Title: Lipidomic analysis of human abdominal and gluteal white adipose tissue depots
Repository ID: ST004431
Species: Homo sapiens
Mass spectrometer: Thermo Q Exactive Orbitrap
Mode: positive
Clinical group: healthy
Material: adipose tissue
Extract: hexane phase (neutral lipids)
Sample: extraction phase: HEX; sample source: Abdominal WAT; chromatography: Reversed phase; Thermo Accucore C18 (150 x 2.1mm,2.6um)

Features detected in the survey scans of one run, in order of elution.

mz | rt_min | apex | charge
269.2479 | 16.91 | 1.2e5 | -
279.1597 | 16.96 | 8.8e5 | -
1054.2986 | 16.96 | 8.6e5 | 1
420.8860 | 16.96 | 4.8e5 | -
566.8903 | 16.96 | 3.6e5 | -
634.8779 | 16.96 | 2.4e5 | -
941.8011 | 16.96 | 2.1e5 | -
439.1514 | 16.96 | 1.9e5 | -
422.8828 | 16.96 | 1.8e5 | -
344.2286 | 16.96 | 1.2e5 | -
362.9271 | 17.01 | 8.3e5 | -
327.0787 | 17.01 | 8.2e5 | -
885.6945 | 17.01 | 7.0e5 | 1
890.7281 | 17.01 | 4.6e5 | -
371.1635 | 17.01 | 4.5e5 | -
622.6509 | 17.01 | 3.1e5 | -
830.6878 | 17.01 | 2.6e5 | -
331.0028 | 17.01 | 2.5e5 | -
556.8614 | 17.01 | 2.5e5 | -
948.7732 | 17.01 | 1.9e5 | -
807.6490 | 17.05 | 1.6e6 | 1
913.6682 | 17.05 | 9.4e5 | 1
313.1441 | 17.05 | 7.7e5 | -
329.0058 | 17.05 | 7.1e5 | -
369.1258 | 17.05 | 5.0e5 | -
744.6541 | 17.05 | 3.6e5 | -
823.6233 | 17.05 | 3.0e5 | 1
358.2016 | 17.05 | 1.8e5 | -
369.8884 | 17.05 | 1.6e5 | -
861.6379 | 17.09 | 1.2e6 | 1
327.0088 | 17.09 | 7.6e5 | -
887.6533 | 17.09 | 7.0e5 | 1
498.9027 | 17.09 | 5.2e5 | -
946.8422 | 17.09 | 2.9e5 | -
883.7775 | 17.09 | 2.2e5 | -
300.8959 | 17.09 | 1.6e5 | -
833.6643 | 17.14 | 5.3e5 | 1
267.1722 | 17.14 | 1.4e5 | -
937.7260 | 17.18 | 1.1e6 | 1
944.8282 | 17.18 | 1.0e6 | -
942.7556 | 17.18 | 5.8e5 | 1
908.7908 | 17.18 | 5.0e5 | 1
856.7029 | 17.18 | 4.6e5 | -
859.6787 | 17.18 | 4.2e5 | -
618.3501 | 17.18 | 1.9e5 | -
837.6203 | 17.23 | 9.9e5 | -
850.7509 | 17.23 | 8.7e5 | 1
942.8116 | 17.23 | 7.1e5 | 1
795.7246 | 17.23 | 3.9e5 | -
857.7614 | 17.23 | 3.0e5 | -
828.5946 | 17.27 | 6.1e5 | 1
801.5755 | 17.27 | 5.2e5 | -
769.7037 | 17.27 | 3.7e5 | -
549.4891 | 17.32 | 1.6e6 | 1
721.6374 | 17.32 | 5.9e5 | 1
934.8073 | 17.32 | 5.5e5 | 1
879.5907 | 17.32 | 4.9e5 | -
530.4065 | 17.32 | 2.2e5 | -
863.6346 | 17.36 | 1.5e6 | 1
573.4898 | 17.36 | 6.4e5 | -
802.5786 | 17.36 | 5.1e5 | 1
880.6289 | 17.36 | 4.8e5 | -
752.6449 | 17.36 | 2.2e5 | -
782.6870 | 17.40 | 1.4e6 | 1
738.7164 | 17.40 | 1.3e6 | 1
547.4735 | 17.40 | 1.3e6 | 1
712.5943 | 17.40 | 1.2e6 | -
765.6228 | 17.40 | 1.2e6 | -
854.6101 | 17.40 | 7.4e5 | 1
601.5205 | 17.40 | 5.7e5 | 1
857.7183 | 17.40 | 2.7e5 | -
790.7542 | 17.45 | 1.2e6 | 1
930.8127 | 17.45 | 1.1e6 | 1
545.4589 | 17.45 | 5.1e5 | -
474.3075 | 17.45 | 4.7e5 | -
263.2373 | 17.45 | 4.1e5 | -
747.6498 | 17.45 | 2.8e5 | -
584.4745 | 17.45 | 2.6e5 | -
724.6128 | 17.45 | 2.5e5 | -
763.9954 | 17.45 | 2.3e5 | -
575.5047 | 17.49 | 1.4e6 | 1
446.2759 | 17.49 | 1.3e6 | -
827.5911 | 17.49 | 6.4e5 | -
805.6357 | 17.49 | 5.1e5 | -
764.8125 | 17.49 | 4.7e5 | -
905.6088 | 17.49 | 4.4e5 | -
973.5968 | 17.49 | 4.3e5 | -
879.6221 | 17.49 | 4.0e5 | -
343.2960 | 17.49 | 2.7e5 | -
277.2167 | 17.49 | 2.4e5 | -
852.7633 | 17.53 | 1.3e6 | 1
932.8316 | 17.53 | 1.0e6 | 1
816.8118 | 17.53 | 8.1e5 | -
765.7741 | 17.53 | 5.7e5 | -
327.3819 | 17.53 | 4.4e5 | -
599.5049 | 17.53 | 4.1e5 | -
332.3318 | 17.53 | 2.9e5 | -
772.2763 | 17.53 | 2.8e5 | -
816.7726 | 17.58 | 1.3e6 | 1
889.6505 | 17.58 | 1.2e6 | -
880.7937 | 17.58 | 7.6e5 | 1
517.4289 | 17.58 | 7.3e5 | 1
816.6056 | 17.58 | 6.6e5 | -
847.7538 | 17.58 | 5.2e5 | -
968.7739 | 17.58 | 2.9e5 | -
853.6087 | 17.58 | 2.6e5 | -
283.2638 | 17.58 | 2.5e5 | -
527.4353 | 17.58 | 1.9e5 | -
863.6925 | 17.62 | 1.5e6 | 1
577.5203 | 17.62 | 1.4e6 | 1
816.6450 | 17.62 | 1.4e6 | 1
909.7531 | 17.62 | 1.2e6 | -
799.6841 | 17.62 | 6.7e5 | -
957.6393 | 17.62 | 3.3e5 | -
399.2516 | 17.62 | 2.5e5 | -
774.6627 | 17.66 | 1.7e6 | 1
551.5045 | 17.66 | 4.5e5 | 1
906.6427 | 17.66 | 3.4e5 | -
881.6286 | 17.66 | 3.0e5 | -
271.2272 | 17.66 | 2.6e5 | -
833.6625 | 17.66 | 2.2e5 | -
854.7742 | 17.66 | 2.1e5 | -
1128.3166 | 17.71 | 9.3e5 | 1
868.8291 | 17.71 | 6.4e5 | -
791.6359 | 17.71 | 4.8e5 | -
842.6575 | 17.75 | 9.8e5 | -
847.7495 | 17.75 | 3.4e5 | -
453.3960 | 17.75 | 3.0e5 | -
699.5965 | 17.75 | 2.8e5 | -
939.6860 | 17.75 | 2.5e5 | -
288.9225 | 17.75 | 2.1e5 | -
629.5556 | 17.75 | 2.1e5 | -
637.3075 | 17.75 | 1.8e5 | -
913.7691 | 17.79 | 8.3e5 | -
773.6658 | 17.79 | 5.2e5 | -
774.7333 | 17.79 | 4.7e5 | -
700.2571 | 17.79 | 2.0e5 | -
897.6943 | 17.84 | 1.3e6 | 1
861.6399 | 17.84 | 5.5e5 | -
913.6704 | 17.84 | 4.0e5 | -
452.3955 | 17.84 | 2.6e5 | -
958.6758 | 17.84 | 2.2e5 | -
696.6515 | 17.84 | 2.0e5 | -
894.6643 | 17.88 | 6.9e5 | -
894.8487 | 17.88 | 5.0e5 | 1
752.6072 | 17.88 | 4.6e5 | 1
436.3433 | 17.88 | 3.2e5 | -
496.4220 | 17.88 | 2.8e5 | -
773.2773 | 17.88 | 1.4e5 | -
773.6069 | 17.92 | 1.6e6 | 1
944.8277 | 17.92 | 1.4e6 | 1
967.6994 | 17.92 | 5.6e5 | 1
804.6313 | 17.92 | 3.2e5 | -
479.4104 | 17.92 | 3.2e5 | -
414.2705 | 17.92 | 2.7e5 | -
647.4593 | 17.92 | 2.5e5 | -
380.3380 | 17.92 | 1.8e5 | -
825.6400 | 17.97 | 1.4e6 | 1
971.7934 | 17.97 | 4.3e5 | 1
481.4259 | 17.97 | 3.9e5 | -
509.4581 | 17.97 | 3.3e5 | -
566.8896 | 17.97 | 3.2e5 | -
894.6385 | 17.97 | 2.9e5 | -
419.2480 | 17.97 | 2.8e5 | -
722.6651 | 17.97 | 2.5e5 | -
966.8134 | 17.97 | 2.3e5 | -
489.3990 | 17.97 | 2.2e5 | -
634.8773 | 17.97 | 2.1e5 | -
280.1630 | 17.97 | 1.6e5 | -
747.5917 | 18.01 | 1.1e6 | 1
946.8412 | 18.01 | 9.0e5 | 1
949.7267 | 18.01 | 8.8e5 | 1
776.7519 | 18.01 | 8.5e5 | 1
939.7425 | 18.01 | 7.2e5 | 1
885.6937 | 18.01 | 3.3e5 | -
270.9782 | 18.01 | 2.6e5 | -
488.8735 | 18.01 | 2.6e5 | -
965.7021 | 18.01 | 2.5e5 | -
537.5369 | 18.01 | 2.3e5 | -
502.4118 | 18.01 | 1.9e5 | -
881.7445 | 18.06 | 8.8e5 | -
940.7982 | 18.06 | 2.5e5 | -
396.3674 | 18.06 | 2.2e5 | -
702.8656 | 18.06 | 1.7e5 | -
413.2672 | 18.10 | 9.7e5 | -
970.7877 | 18.10 | 5.8e5 | -
877.6684 | 18.10 | 4.8e5 | -
750.7366 | 18.10 | 3.8e5 | -
371.1634 | 18.10 | 3.5e5 | -
891.7081 | 18.10 | 3.4e5 | -
923.8448 | 18.10 | 3.1e5 | -
352.8983 | 18.10 | 3.0e5 | -
447.9051 | 18.10 | 2.6e5 | -
406.2808 | 18.10 | 2.1e5 | -
913.7263 | 18.14 | 1.2e6 | 1
923.7124 | 18.14 | 9.7e5 | 1
910.7509 | 18.14 | 8.6e5 | 1
858.7183 | 18.14 | 8.2e5 | 1
851.6540 | 18.14 | 6.3e5 | 1
941.6893 | 18.14 | 5.8e5 | 1
301.1417 | 18.14 | 2.6e5 | -
294.9396 | 18.14 | 2.5e5 | -
379.9173 | 18.14 | 2.0e5 | -
556.8607 | 18.14 | 1.7e5 | -
802.7666 | 18.19 | 7.6e5 | -
885.7764 | 18.19 | 3.0e5 | -
953.7456 | 18.19 | 2.8e5 | 1
425.1356 | 18.19 | 1.7e5 | -
887.7107 | 18.23 | 9.5e5 | 1
868.8091 | 18.23 | 5.3e5 | 1
868.6707 | 18.23 | 5.3e5 | -
873.7437 | 18.23 | 5.2e5 | 1
951.7396 | 18.23 | 4.7e5 | -
968.7723 | 18.23 | 4.3e5 | -
328.0818 | 18.23 | 2.1e5 | -
639.5762 | 18.23 | 1.9e5 | -
285.2429 | 18.23 | 1.6e5 | -
880.7402 | 18.28 | 1.3e6 | -
949.7910 | 18.28 | 1.1e6 | 1
884.7331 | 18.28 | 1.0e6 | -
885.7354 | 18.28 | 9.2e5 | -
1069.3523 | 18.32 | 1.4e6 | -
418.2445 | 18.32 | 1.3e6 | -
917.6813 | 18.36 | 1.2e6 | 1
775.6864 | 18.36 | 1.1e6 | -
906.7554 | 18.36 | 9.7e5 | -
603.5352 | 18.36 | 9.6e5 | -
749.6674 | 18.41 | 1.1e6 | -
767.7550 | 18.41 | 1.1e6 | -
482.4064 | 18.41 | 8.6e5 | -
819.8313 | 18.45 | 1.7e6 | -
573.4879 | 18.45 | 1.5e6 | 1
801.6989 | 18.45 | 1.1e6 | -
802.7016 | 18.45 | 9.6e5 | -
819.8536 | 18.45 | 8.4e5 | -
305.3036 | 18.49 | 4.6e5 | -
545.4583 | 18.54 | 1.5e6 | 1
793.6137 | 18.58 | 1.4e6 | -
599.5042 | 18.58 | 9.5e5 | -
971.7905 | 18.58 | 7.0e5 | -
312.3628 | 18.58 | 6.7e5 | -
829.7171 | 18.58 | 5.1e5 | -
424.3639 | 18.58 | 4.8e5 | -
761.6038 | 18.62 | 1.6e6 | -
945.7755 | 18.62 | 8.3e5 | -
551.5042 | 18.67 | 8.3e5 | 1
880.7955 | 18.67 | 8.1e5 | -
604.5810 | 18.67 | 7.3e5 | -
339.2897 | 18.75 | 4.2e5 | -
969.7176 | 18.80 | 1.6e6 | 1
926.8132 | 18.80 | 9.4e5 | -
853.7223 | 18.80 | 7.8e5 | -
880.7417 | 18.80 | 5.0e5 | -
900.7132 | 18.84 | 1.1e6 | -
951.7389 | 18.84 | 9.9e5 | 1
911.7794 | 18.84 | 8.1e5 | -
526.4329 | 18.84 | 4.5e5 | -
758.2235 | 18.84 | 4.1e5 | -
284.3316 | 18.84 | 3.6e5 | -
871.8726 | 18.88 | 1.1e6 | -
597.4882 | 18.88 | 5.4e5 | -
724.6852 | 18.88 | 5.1e5 | -
261.2218 | 18.88 | 2.9e5 | -
512.4166 | 18.88 | 2.9e5 | -
304.1544 | 18.88 | 2.0e5 | -
944.7035 | 18.93 | 1.3e6 | 1
871.6455 | 18.93 | 1.2e6 | -
891.7843 | 18.93 | 8.7e5 | -
960.6852 | 18.93 | 4.6e5 | -
447.2794 | 18.93 | 3.8e5 | -
664.4568 | 18.93 | 3.6e5 | -
610.5406 | 18.93 | 3.6e5 | -
327.3820 | 18.93 | 3.6e5 | -
597.4430 | 18.93 | 3.1e5 | -
350.3268 | 18.93 | 3.0e5 | -
873.6947 | 18.97 | 1.6e6 | -
806.8033 | 18.97 | 9.1e5 | -
879.6721 | 18.97 | 7.8e5 | -
481.4258 | 18.97 | 7.6e5 | 1
941.7022 | 18.97 | 6.6e5 | -
533.4579 | 18.97 | 3.1e5 | -
750.6979 | 19.01 | 8.3e5 | -
535.4734 | 19.01 | 7.0e5 | -
613.5630 | 19.01 | 3.0e5 | -
273.1677 | 19.01 | 3.0e5 | -
423.1997 | 19.01 | 2.5e5 | -
853.6685 | 19.06 | 1.5e6 | 1
801.6428 | 19.06 | 1.2e6 | 1
507.4424 | 19.06 | 7.5e5 | -
563.5048 | 19.06 | 4.2e5 | -
286.2380 | 19.06 | 4.2e5 | -
311.2220 | 19.06 | 3.5e5 | -
362.9269 | 19.06 | 2.7e5 | -
285.2430 | 19.06 | 2.5e5 | -
923.8400 | 19.10 | 1.4e6 | -
946.8421 | 19.10 | 1.1e6 | 1
905.6945 | 19.10 | 7.6e5 | 1
313.1439 | 19.10 | 5.7e5 | -
561.4879 | 19.10 | 5.4e5 | -
329.0056 | 19.10 | 4.0e5 | -
399.2513 | 19.10 | 3.7e5 | -
259.1540 | 19.10 | 3.2e5 | -
419.3169 | 19.10 | 3.1e5 | -
907.8189 | 19.10 | 3.1e5 | -
430.9144 | 19.10 | 3.0e5 | -
684.2059 | 19.10 | 2.9e5 | -
509.3891 | 19.10 | 2.2e5 | -
452.3952 | 19.10 | 2.2e5 | -
255.2321 | 19.10 | 2.2e5 | -
879.6848 | 19.14 | 1.7e6 | 1
827.6568 | 19.14 | 1.5e6 | 1
509.4579 | 19.14 | 1.1e6 | 1
810.7402 | 19.14 | 1.1e6 | -
279.1596 | 19.14 | 4.9e5 | -
267.1958 | 19.14 | 4.7e5 | -
357.1474 | 19.14 | 3.9e5 | -
624.2386 | 19.14 | 3.2e5 | -
354.2856 | 19.14 | 2.7e5 | -
584.5274 | 19.14 | 2.4e5 | -
498.9024 | 19.14 | 1.4e5 | -
395.3643 | 19.19 | 9.8e5 | 1
775.6250 | 19.19 | 6.5e5 | -
941.7985 | 19.19 | 4.7e5 | -
383.2045 | 19.19 | 3.5e5 | -
778.7684 | 19.23 | 1.4e6 | -
974.8180 | 19.23 | 1.3e6 | 1
995.7294 | 19.23 | 6.2e5 | -
464.3595 | 19.23 | 6.0e5 | -
931.7016 | 19.23 | 4.1e5 | -
283.1907 | 19.23 | 2.8e5 | -
903.8183 | 19.27 | 6.4e5 | -
894.6933 | 19.40 | 1.7e6 | -
945.7137 | 19.40 | 1.2e6 | -
328.2487 | 19.40 | 4.5e5 | -
452.3230 | 19.45 | 8.1e5 | -
804.7182 | 19.49 | 1.6e6 | -
865.7690 | 19.53 | 8.8e5 | -
684.4891 | 19.53 | 5.7e5 | -
919.7185 | 19.62 | 1.6e6 | -
815.6542 | 19.62 | 1.6e6 | -
831.7299 | 19.62 | 8.6e5 | -
263.2375 | 19.71 | 7.3e5 | -
596.4388 | 19.71 | 5.8e5 | -
857.7536 | 19.75 | 1.1e6 | -
313.2743 | 19.75 | 8.1e5 | -
551.5055 | 19.80 | 1.4e6 | -
974.8237 | 19.80 | 1.2e6 | -
508.3858 | 19.88 | 7.2e5 | -
272.2592 | 19.88 | 6.1e5 | -
312.3632 | 19.88 | 5.7e5 | -
880.7389 | 19.93 | 1.5e6 | -
828.7449 | 19.93 | 6.5e5 | -
612.5577 | 19.93 | 5.2e5 | -
819.7322 | 19.97 | 9.9e5 | -
526.4325 | 19.97 | 5.3e5 | -
362.2264 | 19.97 | 5.0e5 | -
868.6888 | 20.02 | 7.0e5 | -
589.5213 | 20.02 | 5.6e5 | -
269.2116 | 20.02 | 4.6e5 | -
355.2854 | 20.02 | 3.7e5 | -
767.6970 | 20.02 | 3.6e5 | -
804.7442 | 20.06 | 1.6e6 | 1
892.7938 | 20.06 | 7.3e5 | -
482.4064 | 20.06 | 4.7e5 | -
438.3799 | 20.06 | 4.5e5 | -
267.1960 | 20.06 | 3.9e5 | -
752.7166 | 20.10 | 1.7e6 | 1
552.4122 | 20.10 | 7.4e5 | -
732.6029 | 20.10 | 5.6e5 | -
284.3316 | 20.10 | 4.9e5 | -
602.5235 | 20.10 | 4.3e5 | -
509.4579 | 20.15 | 1.7e6 | 1
861.8441 | 20.15 | 1.4e6 | -
933.7157 | 20.15 | 1.3e6 | 1
726.6996 | 20.15 | 1.2e6 | -
843.7447 | 20.15 | 7.0e5 | -
791.7167 | 20.15 | 4.6e5 | -
371.3166 | 20.15 | 4.5e5 | -
259.1547 | 20.15 | 2.8e5 | -
424.3647 | 20.15 | 2.4e5 | -
329.0053 | 20.15 | 2.3e5 | -
917.7567 | 20.19 | 9.7e5 | -
907.7005 | 20.19 | 9.3e5 | -
942.8163 | 20.19 | 8.3e5 | 1
587.5050 | 20.19 | 5.3e5 | -
975.8176 | 20.19 | 5.2e5 | -
488.3959 | 20.19 | 5.0e5 | -
313.1440 | 20.19 | 4.6e5 | -
279.1596 | 20.19 | 4.4e5 | -
327.0089 | 20.19 | 3.2e5 | -
561.4892 | 20.23 | 1.2e6 | -
997.7436 | 20.23 | 1.2e6 | -
906.7933 | 20.23 | 9.2e5 | -
279.2327 | 20.23 | 6.7e5 | -
378.2492 | 20.23 | 4.9e5 | -
684.2035 | 20.23 | 3.8e5 | -
537.4890 | 20.28 | 1.3e6 | -
663.4549 | 20.28 | 9.2e5 | -
396.3675 | 20.32 | 3.6e5 | -
855.7671 | 20.36 | 1.4e6 | -
